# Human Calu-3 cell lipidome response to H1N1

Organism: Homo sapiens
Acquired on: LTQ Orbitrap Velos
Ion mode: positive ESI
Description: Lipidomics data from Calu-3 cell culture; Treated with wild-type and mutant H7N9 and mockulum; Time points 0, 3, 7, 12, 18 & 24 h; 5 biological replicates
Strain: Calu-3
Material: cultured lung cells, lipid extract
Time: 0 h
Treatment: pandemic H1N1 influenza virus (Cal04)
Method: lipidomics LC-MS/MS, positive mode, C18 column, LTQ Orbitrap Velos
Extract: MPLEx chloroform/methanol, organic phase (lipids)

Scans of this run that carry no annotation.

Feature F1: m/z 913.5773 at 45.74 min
(297.0681 236)
(298.9938 235)
(311.1592 222)
(371.3290 318)
(497.8643 260)
(581.5919 216)
(603.5668 244)
(651.6225 823)
(652.6323 1345)
(653.6597 10000)
(658.4778 513)
(671.7129 528)
(754.4838 218)
(853.6425 293)
(882.2432 295)
(895.6930 1710)
(904.3997 249)

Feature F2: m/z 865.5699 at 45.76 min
(328.1964 993)
(346.1980 302)
(351.2709 1020)
(427.4718 524)
(463.3561 479)
(467.4747 244)
(629.6086 260)
(633.1982 447)
(644.9502 505)
(656.1776 620)
(719.6979 227)
(723.9972 269)
(765.5613 665)
(774.8683 417)
(782.6703 1705)
(785.6646 295)
(788.7360 259)
(829.6372 435)
(830.3154 519)
(834.5729 408)
(835.7242 1478)
(847.6538 10000)

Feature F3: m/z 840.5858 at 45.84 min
(184.2171 1635)
(258.1372 1052)
(427.2945 936)
(483.4892 1031)
(502.1172 1178)
(507.2430 1300)
(527.3716 1224)
(558.5603 1471)
(583.4633 920)
(584.3376 1523)
(633.8206 862)
(657.6001 754)
(726.5385 1432)
(739.5823 5142)
(753.5195 1179)
(771.5471 1888)
(781.7681 940)
(782.7212 1927)
(811.6172 2406)
(822.8309 4089)
(831.3513 1569)
(840.5850 10000)

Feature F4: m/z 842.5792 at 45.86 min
(183.9989 8495)
(258.1059 3251)
(362.7995 2062)
(488.4761 2713)
(518.4111 3366)
(552.5578 3484)
(585.5493 2388)
(588.6925 2274)
(603.8007 3205)
(624.5770 2164)
(634.6175 2162)
(636.4606 2326)
(643.5391 3795)
(657.6429 5825)
(675.4655 2525)
(741.6832 5546)
(783.4912 2211)
(784.6858 2531)
(798.6560 2853)
(824.9873 10000)
(825.9468 8973)
(833.6239 2856)

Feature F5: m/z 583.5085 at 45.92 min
(177.1949 546)
(201.0143 732)
(203.1593 793)
(267.2406 587)
(269.2640 2336)
(277.3130 626)
(279.2072 10000)
(285.2248 1455)
(287.2547 822)
(305.2799 701)
(429.1873 1366)
(443.1978 568)
(491.4821 3745)
(492.7144 549)
(509.5238 2671)
(510.7352 883)
(523.4626 617)
(527.1733 1288)
(529.6210 654)
(540.0119 652)
(547.6041 873)
(565.5288 6431)

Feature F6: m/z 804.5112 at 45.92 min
(120.9662 1946)
(124.0369 600)
(184.0731 7207)
(222.0135 10000)
(279.2683 452)
(463.2216 735)
(605.4901 500)
(703.4667 394)

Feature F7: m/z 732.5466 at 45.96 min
(183.9594 10000)
(184.9364 1387)
(186.0961 645)
(186.9189 237)
(269.1991 391)
(327.1780 231)
(543.3757 373)
(547.5569 401)
(586.4192 462)
(587.5042 392)
(589.4777 440)
(599.3835 534)
(601.6219 510)
(604.4264 735)
(635.6357 400)
(673.6954 363)
(708.9021 291)
(714.4288 266)
(715.4583 1016)
(716.2653 885)
(717.2268 350)
(724.5922 245)

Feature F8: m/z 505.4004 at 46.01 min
(150.9499 1666)
(180.9601 641)
(214.2410 667)
(235.1262 1479)
(334.0462 722)
(338.2367 1000)
(343.2039 1116)
(371.4552 1025)
(417.2108 1985)
(424.3503 1177)
(433.3826 2059)
(445.3662 2319)
(447.4661 895)
(459.1268 644)
(461.0935 4163)
(462.2422 2839)
(462.9730 804)
(469.4636 1034)
(487.4797 10000)
(488.4362 8427)
(496.0766 1972)
(497.0025 3152)

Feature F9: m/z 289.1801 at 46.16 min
(106.1014 947)
(106.9970 2062)
(125.0987 378)
(163.2064 1176)
(189.1975 2734)
(193.1665 1852)
(224.9525 1588)
(228.2237 3782)
(229.2479 589)
(233.2752 5786)
(247.2053 2263)
(271.2563 10000)
(272.2206 2515)

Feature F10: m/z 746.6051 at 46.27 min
(184.0191 10000)
(185.0617 623)
(343.2036 234)
(364.3344 1149)
(365.2877 365)
(384.3325 467)
(408.4415 218)
(430.0926 352)
(483.5851 306)
(491.4207 255)
(508.5320 307)
(529.4579 233)
(541.5228 217)
(547.5473 327)
(548.5142 270)
(653.4933 379)
(659.8146 235)
(687.7539 230)
(712.5354 228)
(727.9647 295)
(728.6541 986)
(729.8458 1670)

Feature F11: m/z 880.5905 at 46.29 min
(219.1863 878)
(268.2936 1636)
(283.3271 2634)
(286.8391 930)
(512.4888 1343)
(617.6221 1147)
(618.6033 3481)
(619.5067 1479)
(620.6518 5161)
(621.5935 1409)
(676.0464 2185)
(698.6252 3101)
(700.8037 2676)
(705.5522 1127)
(793.5779 921)
(795.6338 807)
(806.2456 1174)
(821.8258 2876)
(836.6989 2561)
(849.8135 1154)
(862.6140 10000)
(863.5848 978)

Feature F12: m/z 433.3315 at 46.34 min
(139.0828 350)
(141.1198 478)
(208.8723 928)
(210.9434 1409)
(212.2396 223)
(212.9545 359)
(275.1392 943)
(289.2367 1119)
(318.9848 930)
(320.8755 10000)
(321.9222 1108)
(322.9468 9561)
(323.8604 502)
(345.1164 917)
(377.1823 527)

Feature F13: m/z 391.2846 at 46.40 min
(95.0697 1375)
(153.0544 2885)
(165.1310 846)
(195.2131 6673)
(261.1349 1468)
(279.0827 3566)
(282.9440 4119)
(285.3520 1319)
(356.1104 1686)
(373.3429 10000)
(374.4233 2580)

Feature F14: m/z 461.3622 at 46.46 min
(85.0677 1091)
(99.0582 1718)
(113.1021 354)
(141.0828 4587)
(148.9630 609)
(155.0863 4780)
(289.0974 10000)
(303.0771 8467)
(307.1545 1743)
(321.2237 1407)

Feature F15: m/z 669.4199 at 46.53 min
(181.0678 1455)
(250.3116 261)
(283.3024 567)
(357.3670 2910)
(364.8661 465)
(369.3905 1017)
(504.3815 399)
(577.4070 624)
(613.3837 10000)
(625.2911 2229)
(627.3333 2546)
(647.4223 3997)

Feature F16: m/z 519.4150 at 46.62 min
(133.0798 612)
(161.0069 569)
(165.1221 602)
(200.0319 631)
(263.0894 1387)
(264.2181 1940)
(267.2108 673)
(281.3231 1777)
(289.1329 1016)
(323.0210 992)
(329.2915 1131)
(367.2858 1190)
(393.2881 895)
(412.1088 1098)
(413.1217 696)
(459.2325 843)
(461.3457 3262)
(469.4608 734)
(476.7842 1022)
(483.4984 1219)
(501.5302 10000)
(502.8877 1535)

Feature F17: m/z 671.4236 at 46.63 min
(309.3743 941)
(329.2228 1230)
(373.1113 2008)
(375.1749 1027)
(389.2776 1524)
(414.2693 1234)
(430.3358 1569)
(448.4131 984)
(464.4254 1579)
(480.9398 1492)
(484.5040 977)
(486.4121 1233)
(586.1292 998)
(611.6904 1466)
(612.6006 4068)
(613.5343 4159)
(625.5887 1420)
(628.8124 1291)
(640.3646 1195)
(641.2100 1277)
(653.5001 10000)
(654.5091 5897)

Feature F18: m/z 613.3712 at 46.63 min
(444.1807 873)
(445.1836 1054)
(499.2404 543)
(500.2430 4768)
(501.2458 10000)
(556.3057 558)
(557.3081 2686)
(613.3718 271)

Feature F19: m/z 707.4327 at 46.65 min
(97.0761 2576)
(124.9999 641)
(184.0731 10000)
(185.0767 2786)
(186.0776 1318)

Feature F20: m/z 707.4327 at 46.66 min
(184.0758 10000)
(185.0601 2908)
(185.9466 1023)
(311.3041 473)
(407.2095 696)
(447.3436 415)
(448.2117 455)
(465.3565 438)
(483.4385 1267)
(490.2104 404)
(526.4575 423)
(531.8165 467)
(613.3892 400)
(614.7778 505)
(622.9509 407)
(647.6469 730)
(649.5393 762)
(663.3500 687)
(665.3961 419)
(685.1118 424)
(689.5316 1025)
(690.5851 1923)

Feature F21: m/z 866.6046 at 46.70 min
(184.0144 557)
(258.0767 7358)
(387.3272 483)
(506.4268 464)
(568.4093 776)
(577.1210 898)
(578.7600 475)
(601.5120 487)
(608.5176 476)
(609.5569 10000)
(648.4910 473)
(653.4692 480)
(673.3239 599)
(681.5841 566)
(765.5398 3464)
(806.5486 609)
(808.5836 1609)
(821.6168 435)
(830.5459 1080)
(834.7585 476)
(847.6025 442)
(848.8433 1385)

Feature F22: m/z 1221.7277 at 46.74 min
(443.1490 1169)
(499.3174 1429)
(555.3574 3232)
(611.4269 10000)
(711.9084 247)
(857.5988 495)
(943.0875 239)
(990.2001 449)
(1027.5293 375)
(1071.8392 245)
(1089.8875 537)
(1134.9156 232)
(1151.0410 606)
(1177.4031 683)
(1179.8585 774)
(1203.8082 640)

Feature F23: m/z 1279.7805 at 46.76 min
(299.0732 748)
(680.8492 569)
(683.4016 464)
(909.1168 2405)
(933.0115 3455)
(957.0029 1118)
(1153.5970 732)
(1166.3752 2057)
(1199.7179 1028)
(1217.3525 1085)
(1222.3361 3425)
(1223.4943 2020)
(1238.3138 1053)
(1241.7051 3352)
(1242.9409 2495)
(1262.0764 10000)

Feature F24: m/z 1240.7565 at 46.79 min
(392.3283 314)
(434.1252 318)
(485.2896 426)
(552.3641 1241)
(614.3798 1154)
(627.5944 2446)
(689.5130 1918)
(711.7351 908)
(738.5947 514)
(760.6793 1180)
(848.9388 881)
(892.6620 371)
(945.7964 952)
(949.4435 10000)
(964.1715 613)
(976.6313 269)
(980.5322 2173)
(981.3265 340)
(1162.3813 392)
(1198.3568 645)
(1222.3654 518)
(1224.8948 775)

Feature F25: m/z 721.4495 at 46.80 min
(184.0083 10000)
(185.0809 1460)
(535.7227 310)
(536.6120 2444)
(606.7487 274)
(623.5750 310)
(662.4835 217)
(663.7590 756)
(675.7738 229)
(676.4841 233)
(703.1921 289)
(703.8127 665)
(704.5958 319)
(705.6761 202)

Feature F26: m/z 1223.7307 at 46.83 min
(490.3933 1604)
(499.3018 5430)
(500.3415 5953)
(501.3286 1296)
(556.3387 3873)
(557.3373 1461)
(611.4458 3341)
(612.4333 10000)
(613.3515 5547)
(617.6992 1570)
(818.8123 1668)
(859.8560 1182)
(943.6245 2769)
(964.0627 1717)
(1104.2426 1485)
(1160.0046 1044)
(1163.7865 812)
(1176.0028 1502)
(1187.9232 1639)
(1205.4539 4567)
(1206.4933 8431)
(1207.5306 1243)

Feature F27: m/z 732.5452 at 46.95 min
(184.0861 10000)
(185.0385 2194)
(186.1901 1263)
(291.2545 226)
(415.2772 246)
(420.1862 201)
(476.4922 524)
(547.5020 221)
(615.3375 224)
(635.4672 240)
(673.3767 432)
(714.3933 821)
(715.3944 203)

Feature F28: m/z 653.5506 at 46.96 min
(145.1610 458)
(157.0122 486)
(171.1244 728)
(173.1263 532)
(185.1138 556)
(199.1322 457)
(201.1291 1086)
(213.2060 604)
(223.1598 558)
(267.2743 562)
(269.2692 842)
(295.3344 594)
(313.2601 1071)
(341.3735 3489)
(351.3197 711)
(367.2978 7461)
(369.2644 4104)
(387.2631 1272)
(389.4704 614)
(597.3432 684)
(635.5850 469)
(653.5565 10000)

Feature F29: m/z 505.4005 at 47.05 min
(133.0726 1140)
(183.9375 668)
(281.2028 693)
(350.6769 378)
(352.3203 613)
(365.2473 488)
(383.2682 630)
(393.0299 705)
(400.4352 532)
(433.3434 528)
(445.3079 761)
(446.2686 1980)
(447.2288 464)
(448.3331 590)
(461.3757 745)
(462.2772 513)
(463.7643 400)
(487.4064 10000)
(488.3878 437)
(488.9919 873)
(489.8645 945)
(496.4189 1787)

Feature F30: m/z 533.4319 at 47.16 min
(195.0526 1542)
(308.2014 623)
(329.1837 919)
(337.1688 1383)
(343.3522 722)
(363.1631 754)
(437.2548 1186)
(451.0620 893)
(471.4475 1334)
(473.2552 1778)
(473.8569 777)
(475.4597 877)
(476.4875 600)
(477.4479 966)
(487.7822 1126)
(489.4644 714)
(490.5569 1946)
(497.5624 1671)
(515.4626 10000)
(516.4256 2350)
(519.3018 791)
(525.0049 3212)

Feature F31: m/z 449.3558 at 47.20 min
(86.1003 1382)
(99.0837 1578)
(100.1372 878)
(142.1749 4226)
(143.1455 1791)
(225.1341 915)
(255.1981 937)
(289.2182 3016)
(290.1510 6951)
(291.1779 10000)
(299.1666 526)
(307.2850 823)
(308.2641 2345)
(309.2272 2061)
(361.4380 925)
(385.2698 571)
(393.1766 1124)
(406.2091 1224)
(431.3504 6895)
(432.2541 2127)
(433.2822 902)
(440.4679 994)

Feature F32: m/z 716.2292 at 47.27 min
(149.0154 783)
(184.0318 10000)
(192.9501 868)
(375.1451 2523)
(393.1894 1891)
(401.3343 1292)
(403.1885 1356)
(421.3801 5682)
(424.3642 974)
(455.2855 1150)
(461.0273 1499)
(559.0495 1317)
(574.6128 1231)
(579.5233 794)
(587.5920 1113)
(656.4424 6435)
(657.6177 1616)
(693.0999 1515)
(697.6587 1059)
(698.5912 1150)
(699.5549 1280)
(706.3115 604)

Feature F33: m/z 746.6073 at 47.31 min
(183.9578 10000)
(223.1597 949)
(269.1262 1396)
(364.3644 2750)
(373.2515 829)
(408.4684 999)
(463.2973 1552)
(497.4810 606)
(509.2152 842)
(549.0291 826)
(556.5530 918)
(561.5867 882)
(575.7494 609)
(593.6198 1426)
(601.5175 524)
(602.5396 725)
(606.2556 667)
(649.4019 1415)
(683.4497 1665)
(729.8694 4260)
(735.1378 1524)
(743.0758 1318)

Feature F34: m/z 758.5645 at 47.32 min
(184.0202 10000)
(184.9718 1713)
(185.9828 779)
(281.0275 453)
(429.1430 359)
(503.1464 709)
(617.5533 470)
(699.5337 1892)
(740.7010 336)
(758.5583 378)

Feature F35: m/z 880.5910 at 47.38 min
(184.1095 1594)
(266.0246 370)
(283.3468 530)
(306.0410 378)
(395.2755 358)
(426.7841 405)
(483.4913 649)
(502.4217 1020)
(521.4388 385)
(560.4936 352)
(609.5084 526)
(694.6011 426)
(697.6221 566)
(793.5763 10000)
(794.6044 1071)
(802.9714 583)
(820.6234 1008)
(821.7463 5269)
(835.5824 504)
(848.7190 323)
(862.5359 1058)
(863.5616 634)

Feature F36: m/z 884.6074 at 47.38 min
(184.0731 491)
(365.1035 58)
(722.5529 1353)
(723.5577 179)
(884.6069 10000)

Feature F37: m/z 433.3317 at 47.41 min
(98.9842 10000)
(149.0231 484)
(208.9528 1030)
(210.9498 1345)

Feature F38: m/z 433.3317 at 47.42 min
(208.9575 807)
(210.8784 1177)
(318.9475 1456)
(320.8903 10000)
(322.1421 414)
(322.9029 7310)
(345.0418 547)

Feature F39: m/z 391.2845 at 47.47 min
(93.0185 792)
(113.0870 1678)
(149.0034 10000)
(167.0406 2139)
(173.2201 1055)
(175.0713 1044)
(177.0748 732)
(205.1069 1067)
(222.1742 1497)
(247.2032 774)
(250.9756 665)
(261.2325 4318)
(265.1327 1366)
(275.3465 633)
(279.1821 5928)
(307.3612 975)
(317.1646 1052)
(325.3415 627)
(335.0259 764)
(346.8527 630)
(355.3471 1004)
(373.4181 6803)

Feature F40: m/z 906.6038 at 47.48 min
(248.9508 775)
(286.9019 10000)
(341.1381 634)
(355.0488 986)
(429.0868 3967)
(603.5106 901)
(628.5401 1376)
(629.5833 958)
(646.5924 1398)
(650.3280 2186)
(651.3705 1138)
(808.9657 628)
(819.6102 1660)
(821.6833 1627)
(825.2466 1068)
(826.5403 639)
(847.8325 4124)
(848.6263 1661)
(859.8125 760)
(880.3167 773)
(888.7295 2539)
(889.6600 2494)

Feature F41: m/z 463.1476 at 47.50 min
(109.9662 488)
(146.1069 480)
(149.0447 2649)
(151.8633 549)
(156.1738 661)
(172.9875 469)
(175.1843 762)
(245.7928 518)
(341.0179 2886)
(342.0180 6792)
(359.0275 3694)
(360.0283 10000)
(370.1340 501)
(415.6553 652)
(430.0878 3110)

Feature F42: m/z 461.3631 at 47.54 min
(99.0173 1652)
(141.1202 5044)
(149.0980 1245)
(155.0928 5762)
(289.1226 10000)
(303.1082 9897)
(307.1949 2378)
(317.1545 474)
(321.2312 1042)
(345.1884 204)

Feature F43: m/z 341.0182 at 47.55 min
(91.0575 335)
(324.9866 8994)
(341.0179 10000)

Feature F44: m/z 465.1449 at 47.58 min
(149.0443 2341)
(150.0447 750)
(151.0414 1037)
(195.0620 509)
(198.1798 539)
(203.8365 593)
(227.2350 619)
(228.1478 538)
(341.0070 829)
(342.0150 1266)
(343.0140 2395)
(344.0160 6265)
(360.0287 1984)
(361.0260 5059)
(362.0265 10000)
(380.2141 528)
(432.0872 3682)
(448.1279 664)
(456.5600 580)

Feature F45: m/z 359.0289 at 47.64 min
(164.1844 1421)
(212.9536 4610)
(227.1704 1135)
(257.1623 1727)
(269.1805 4598)
(282.2365 2777)
(300.1815 3399)
(303.2354 1912)
(315.2537 7024)
(331.1848 2065)
(340.4020 10000)
(341.1758 1258)

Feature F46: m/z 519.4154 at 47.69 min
(239.1306 657)
(284.1894 1213)
(308.1314 403)
(309.1544 492)
(395.4686 385)
(402.1313 1217)
(413.1660 461)
(425.2730 536)
(429.3701 893)
(445.4683 431)
(459.3036 1093)
(461.3125 2108)
(463.1145 583)
(473.4988 750)
(474.3517 709)
(477.4545 356)
(483.5291 688)
(501.4479 10000)
(502.6081 448)
(503.2346 601)
(510.9966 1094)
(519.4177 9634)

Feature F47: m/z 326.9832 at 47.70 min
(310.9632 63)
(311.9599 79)
(326.9844 10000)

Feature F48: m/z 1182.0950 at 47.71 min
(580.2757 3333)
(627.6411 2639)
(673.0975 6499)
(701.2078 3223)
(719.6688 2286)
(761.9750 2578)
(803.4012 3330)
(852.2732 3948)
(912.5660 4412)
(918.7759 3796)
(940.4290 2507)
(971.9303 3140)
(972.9653 3813)
(1095.7441 10000)
(1110.8632 2358)
(1115.1764 2910)
(1121.8367 5073)
(1138.7950 5254)
(1141.7820 3831)
(1143.5421 2976)
(1156.1329 4609)
(1165.1987 6289)

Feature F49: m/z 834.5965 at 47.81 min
(414.2368 2269)
(506.1919 1242)
(507.4769 2335)
(549.3419 1775)
(550.2925 1765)
(571.6372 2342)
(584.6113 2228)
(627.6074 2322)
(635.4292 1458)
(637.6438 1932)
(651.6122 2139)
(674.2045 1844)
(692.6121 2999)
(715.6991 1684)
(736.7986 3128)
(742.3898 1605)
(747.5363 10000)
(760.4412 1428)
(769.0286 1325)
(775.6125 3157)
(816.7018 3042)
(832.3204 1209)

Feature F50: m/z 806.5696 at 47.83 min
(184.0844 7769)
(311.1958 870)
(459.2894 499)
(480.0803 1022)
(505.6784 551)
(522.3039 798)
(549.3322 758)
(552.5713 532)
(588.4504 1263)
(623.6500 562)
(626.8434 756)
(657.4241 895)
(719.7159 2668)
(720.6312 1110)
(736.3754 1407)
(747.5728 618)
(786.6479 663)
(789.3247 986)
(791.1307 1285)
(792.2336 923)
(797.3994 451)
(806.5612 10000)

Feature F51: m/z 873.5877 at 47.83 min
(95.0857 292)
(120.9660 202)
(184.0730 2095)
(185.0752 286)
(203.0531 206)
(222.0131 1830)
(265.0086 266)
(283.0185 10000)
(591.5328 2440)
(613.5051 276)
(674.5219 313)

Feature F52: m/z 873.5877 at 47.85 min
(221.9875 506)
(265.0163 482)
(282.9761 10000)
(441.2899 217)
(567.3282 209)
(590.3055 239)
(591.5996 2612)
(609.5827 204)
(613.6604 5312)
(631.7332 737)
(652.7805 254)
(673.9110 513)
(674.7201 1094)
(688.5496 320)
(690.9331 440)
(705.1084 267)
(785.6394 586)
(786.7991 684)
(855.8097 976)

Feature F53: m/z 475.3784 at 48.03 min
(99.1156 2488)
(111.1248 502)
(113.0513 1490)
(141.1469 8931)
(149.0175 832)
(155.1768 5083)
(169.1552 2744)
(289.2122 10000)
(303.2400 6460)
(307.2284 6436)
(317.1998 4338)
(321.2300 1975)
(325.3689 468)
(330.2338 607)
(335.3055 2124)
(339.3808 681)
(419.3088 2194)
(432.4683 490)
(433.2393 1313)
(457.3440 1580)
(458.3435 1026)
(459.3546 1567)

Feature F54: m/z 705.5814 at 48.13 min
(183.9802 10000)
(185.0199 3086)
(186.0176 1201)
(687.6599 1698)

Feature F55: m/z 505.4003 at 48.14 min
(184.1124 4103)
(251.1818 1585)
(267.3068 1772)
(271.0577 2242)
(284.2751 4345)
(293.3118 840)
(294.2563 2124)
(355.1965 2628)
(384.1157 2137)
(403.7485 881)
(427.1588 2857)
(429.4688 7827)
(431.7615 5525)
(433.2906 1960)
(443.4127 4428)
(445.3265 1673)
(447.2863 886)
(459.8942 1508)
(469.7955 1536)
(474.0246 946)
(487.4020 10000)
(489.1129 3608)

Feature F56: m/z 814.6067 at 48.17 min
(184.0978 3401)
(295.0923 1231)
(455.1249 1533)
(457.2882 1058)
(574.6425 1471)
(587.6222 738)
(601.4513 1060)
(607.4802 836)
(609.5734 784)
(622.3562 773)
(626.6477 1087)
(631.5851 4268)
(648.5533 1228)
(716.6068 7671)
(726.8427 798)
(728.5511 1388)
(740.1927 2013)
(754.5482 786)
(755.5859 3206)
(784.8041 2041)
(787.6761 1140)
(796.6857 10000)

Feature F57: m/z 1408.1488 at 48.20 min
(685.6650 303)
(686.6649 261)
(703.6064 7593)
(704.5936 10000)
(705.5607 3210)
(717.6255 281)
(718.6321 463)
(886.7001 5005)
(887.6759 7617)
(888.6615 2764)

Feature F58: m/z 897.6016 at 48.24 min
(283.0927 3000)
(311.1873 978)
(326.2581 1113)
(387.4415 1099)
(416.0771 1300)
(613.3122 1239)
(615.5939 4260)
(627.5454 1387)
(637.5345 10000)
(691.0647 1912)
(710.5505 1015)
(713.0244 3386)
(764.4756 1235)
(797.7422 1071)
(799.6165 958)
(838.6597 1037)
(861.6715 1373)
(863.1447 941)
(868.5978 1069)
(879.9369 4890)
(880.5797 1349)
(888.4104 1434)

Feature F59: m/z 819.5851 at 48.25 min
(184.0308 5837)
(519.2106 1477)
(582.1862 2024)
(636.5824 10000)
(664.7094 2345)
(695.5487 884)
(708.5280 695)
(721.6459 480)
(775.5262 2060)
(793.2363 629)
(801.6426 2685)
(810.7255 3410)

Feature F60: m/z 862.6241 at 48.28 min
(305.3305 828)
(522.4668 3696)
(538.5587 5107)
(594.2477 1865)
(602.5886 1987)
(677.8777 2271)
(767.0574 2230)
(803.5190 3112)
(806.5577 3938)
(831.3656 3776)
(844.8110 10000)
(846.4635 3185)
(847.6609 4039)
